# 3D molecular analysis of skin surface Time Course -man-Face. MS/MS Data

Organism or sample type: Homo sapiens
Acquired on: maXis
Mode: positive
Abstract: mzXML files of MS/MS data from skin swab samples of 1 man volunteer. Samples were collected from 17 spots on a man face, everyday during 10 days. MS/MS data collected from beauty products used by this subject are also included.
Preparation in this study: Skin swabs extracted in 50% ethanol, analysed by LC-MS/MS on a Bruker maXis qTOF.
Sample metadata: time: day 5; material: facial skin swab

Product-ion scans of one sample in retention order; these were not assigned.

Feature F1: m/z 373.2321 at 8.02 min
99.0993:9 135.0024:9 167.1786:10 232.7576:14 239.2270:10 266.2384:9 267.2591:8 301.2285:14 302.2137:8 305.1514:9 309.2257:7 315.2289:7 327.2354:11 333.2174:8 354.3527:7 371.1403:13 371.2447:12 373.2308:100

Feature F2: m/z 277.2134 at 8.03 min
195.1380:100 275.1415:67

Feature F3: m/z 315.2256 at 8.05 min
91.9345:6 135.0788:13 150.0644:12 236.2412:13 265.2715:13 272.2619:11 273.2729:14 277.1757:10 277.2120:20 291.2807:10 312.3134:10 313.1616:9 313.2074:11 313.2391:10 313.2849:8 315.2250:100

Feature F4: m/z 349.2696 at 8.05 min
144.9113:5 197.9282:5 205.1898:10 206.9584:6 209.1027:8 232.9824:7 271.2073:4 276.9570:4 278.1905:8 305.2593:5 306.2546:7 331.1643:9 344.8006:6 346.4101:5 347.2535:37 347.2923:6 349.2705:100

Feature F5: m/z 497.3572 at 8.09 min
160.9512:10 202.1848:10 216.7553:11 226.9491:28 244.1884:13 291.0060:11 328.7750:16 362.9190:15 362.9429:12 381.2711:28 382.2830:18 413.2910:16 423.2866:12 439.3204:13 466.3231:25 466.8325:14 487.4499:11 497.3603:100

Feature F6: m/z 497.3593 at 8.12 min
226.9527:13 294.9398:9 355.2648:10 362.9240:16 381.2766:44 382.2805:19 383.2780:9 395.2957:16 423.2829:33 439.3154:41 466.3151:14 466.8094:10 480.3703:12 493.8067:14 494.3140:22 495.3203:18 495.3522:11 497.3564:100

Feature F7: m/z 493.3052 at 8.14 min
125.1036:4 164.0513:4 173.1394:4 241.2074:5 311.2986:5 353.9594:5 379.2670:4 381.2789:5 423.2897:4 436.2907:5 446.8129:5 458.3548:6 476.4562:4 477.4776:6 490.2083:4 491.2620:8 491.3429:5 493.3042:100

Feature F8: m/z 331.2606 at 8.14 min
173.0425:28 247.2477:32 265.2586:23 311.3012:32 312.3063:28 313.2954:33 329.1976:24 329.2475:29 331.2614:100

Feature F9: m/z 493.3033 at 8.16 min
133.0829:8 188.0581:12 194.1217:10 200.0506:7 216.1312:11 219.1201:7 237.2210:7 288.9178:10 295.1828:8 311.2886:9 349.1714:8 357.1492:8 381.3005:8 436.2322:7 455.1346:11 463.2249:7 485.4034:12 493.3021:100

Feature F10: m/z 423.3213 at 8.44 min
153.0241:12 153.0511:13 221.9607:18 226.9492:10 286.9558:11 307.8380:11 321.1863:10 340.1928:11 341.1994:18 353.2970:10 354.4202:15 379.1198:9 383.7805:14 388.7482:10 394.8346:12 421.2171:12 421.3110:17 423.3259:100

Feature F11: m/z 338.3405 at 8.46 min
105.9894:27 153.1227:39 189.0478:28 237.2245:38 240.2381:36 254.2453:47 271.1552:30 303.3088:28 317.0234:26 319.2599:32 322.3327:31 338.3377:100

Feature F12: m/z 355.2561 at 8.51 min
155.1241:16 186.8322:28 216.9180:19 229.1042:23 271.2534:22 277.1129:23 286.2686:23 293.2919:14 312.3276:20 312.8977:21 313.2919:27 331.3035:37 332.3141:24 349.3243:16 353.2737:29 353.3010:17 353.3384:20 355.2583:100

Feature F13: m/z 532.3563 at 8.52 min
226.9541:9 327.2323:7 329.2479:9 395.2300:10 423.2534:7 462.3610:8 463.3415:9 464.2416:8 466.2077:7 468.3718:10 472.2348:7 495.3250:9 518.4496:8 529.3503:8 529.8821:11 529.9921:10 530.3128:8 532.3553:100

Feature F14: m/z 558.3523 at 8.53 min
226.9503:8 271.1356:9 290.2833:8 352.8973:9 445.1281:9 484.0985:9 491.2272:10 519.2974:10 524.3603:100 524.6849:12 524.8603:52 525.3527:13 525.3661:14 525.5524:9 525.8871:8 554.8630:10 555.3727:8 555.8769:9

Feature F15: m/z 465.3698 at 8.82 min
155.1040:14 165.0163:10 209.0969:12 224.0589:10 227.9786:9 233.1737:14 271.1646:9 297.8802:9 348.9483:8 355.8377:10 362.9288:12 386.4283:7 398.2349:12 399.1131:10 425.3226:7 430.9525:12 463.3529:11 465.3676:100

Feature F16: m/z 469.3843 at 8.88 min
91.0512:11 124.9722:9 148.1032:10 199.9916:8 224.2109:10 226.9551:10 267.1972:8 321.7964:7 330.9832:9 358.1430:12 401.2911:9 438.6509:8 447.7978:8 464.6827:8 466.3188:9 467.1701:11 467.3661:10 469.3862:100

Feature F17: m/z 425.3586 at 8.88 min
90.0361:5 151.1292:4 161.9498:5 180.1943:5 186.1145:6 218.8522:1 357.1418:4 380.0309:4 385.2264:7 385.2673:5 419.0743:5 419.7550:4 421.9517:7 422.3238:2 422.3606:6 423.2282:5 423.3674:4 425.3600:100

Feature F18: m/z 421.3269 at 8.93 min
216.9249:13 226.9588:19 281.7569:10 310.0416:8 363.2077:12 380.3217:8 418.0114:5 419.3308:8 421.3284:100

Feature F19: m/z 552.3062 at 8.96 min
90.1248:8 142.8438:9 142.9388:65 279.7096:10 298.3463:8 510.3417:8 511.2819:100 512.2858:38 513.2833:22 529.2354:9 530.2937:8 531.3208:9 535.1124:9 549.4656:12 549.8299:9 550.4635:9 550.5115:9 550.6293:8

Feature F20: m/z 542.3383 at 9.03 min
268.9672:9 336.9366:7 337.2190:8 355.1742:7 384.3660:9 404.9041:7 407.1258:7 439.3188:6 472.3906:8 474.9593:8 523.3965:6 530.3221:6 534.9384:8 539.3666:7 540.7958:11 542.3427:100

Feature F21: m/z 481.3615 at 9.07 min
263.8864:21 284.2721:21 296.2410:18 299.2804:16 342.8489:16 365.2802:67 366.2930:45 366.3369:20 407.2865:16 413.2690:21 423.3223:58 423.3804:18 425.3402:19 441.2894:48 478.9930:16 479.2588:25 479.3591:20 481.3617:100

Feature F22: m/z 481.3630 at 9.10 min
108.9460:27 158.9676:37 230.9275:40 278.8452:28 299.2012:23 337.1569:26 361.2917:29 365.2861:56 385.1038:27 423.2943:31 424.3433:27 439.3438:30 441.2892:100 442.2938:36 443.2907:24 472.2910:30 478.3136:27 481.3662:81

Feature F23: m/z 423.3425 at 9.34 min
150.9312:12 217.0747:11 218.8936:22 218.9260:12 226.9433:14 252.8846:10 287.2055:13 325.2764:5 353.2748:10 377.3434:9 378.8294:6 392.8994:10 410.8688:9 421.2064:9 423.3427:100

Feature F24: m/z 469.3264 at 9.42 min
189.0178:11 201.1364:14 333.8433:9 431.4123:7 466.3665:16 466.3765:13 466.5262:8 466.8099:5 467.2787:12 467.3089:13 467.3883:30 469.3258:100

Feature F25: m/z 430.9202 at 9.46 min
90.9773:16 145.0363:6 156.9691:6 158.9633:11 213.1024:10 225.9314:5 226.9516:100 226.9886:7 227.2376:6 228.9529:9 294.9376:7 360.2147:8 362.9171:6 363.2088:7 364.1691:6 398.7048:9 429.3413:7 429.3521:11

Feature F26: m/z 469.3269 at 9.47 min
196.1682:12 207.9647:8 208.8957:12 266.9633:10 268.9800:8 315.2644:6 345.6661:9 359.7119:8 380.2718:9 431.3868:13 462.5318:5 465.3569:11 466.5366:9 467.2264:9 467.3684:6 467.5319:6 467.7945:11 469.3300:100

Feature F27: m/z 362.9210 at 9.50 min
91.9767:14 147.0252:15 158.9658:33 226.9504:100 227.0155:14 227.9491:17 228.9478:14 292.1480:20 360.3089:16 361.1435:14 361.2020:15

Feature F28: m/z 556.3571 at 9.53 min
168.9877:22 226.9607:40 255.2291:21 294.9510:14 295.0878:16 354.8944:16 385.1117:15 409.1524:18 420.8738:18 487.1337:16 503.5358:14 524.3532:16 553.3741:19 553.5380:15 554.3768:16 554.4736:20 554.5479:20 556.3565:100

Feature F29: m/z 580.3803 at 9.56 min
161.1051:31 164.1355:37 197.9451:33 210.9199:36 226.9524:78 243.1743:41 311.2907:38 312.2677:54 362.9388:49 379.9225:38 396.1805:38 549.4103:32 564.5109:44 577.4464:56 577.4774:80 578.3635:74 578.4892:100 578.8789:39

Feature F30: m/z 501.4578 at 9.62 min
138.0372:8 219.2029:8 226.9500:100 227.9579:10 228.9506:10 283.3465:10 294.9336:9 294.9452:9 299.2079:12 362.0334:12 362.9232:8 388.8465:8 430.9145:14 431.9245:10 435.1734:20 435.3669:9 467.2695:9 499.3670:23

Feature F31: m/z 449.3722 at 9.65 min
242.9262:17 243.9323:18 261.0165:19 310.2383:23 312.0076:16 350.8064:16 355.6842:17 367.0303:4 445.2874:12 447.2950:36 447.3255:40 447.3381:22 449.3751:100

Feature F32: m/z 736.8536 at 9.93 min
158.9649:48 226.9489:87 228.9567:22 362.9338:33 430.9201:52 432.4295:22 498.8995:34 499.8935:21 566.8866:44 609.0459:23 634.8817:30 698.4964:39 698.9800:100 699.4854:62 700.7084:24 702.8637:37 733.7211:21 735.1234:31

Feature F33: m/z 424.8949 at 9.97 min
140.9142:26 140.9591:18 145.0144:30 202.0743:21 220.9374:20 221.9163:20 271.9125:24 288.9231:100 289.9305:31 297.1766:26 312.1938:23 338.8140:19 356.9727:24 369.3176:28 378.8680:21 381.0056:23 421.8497:32 422.1522:20
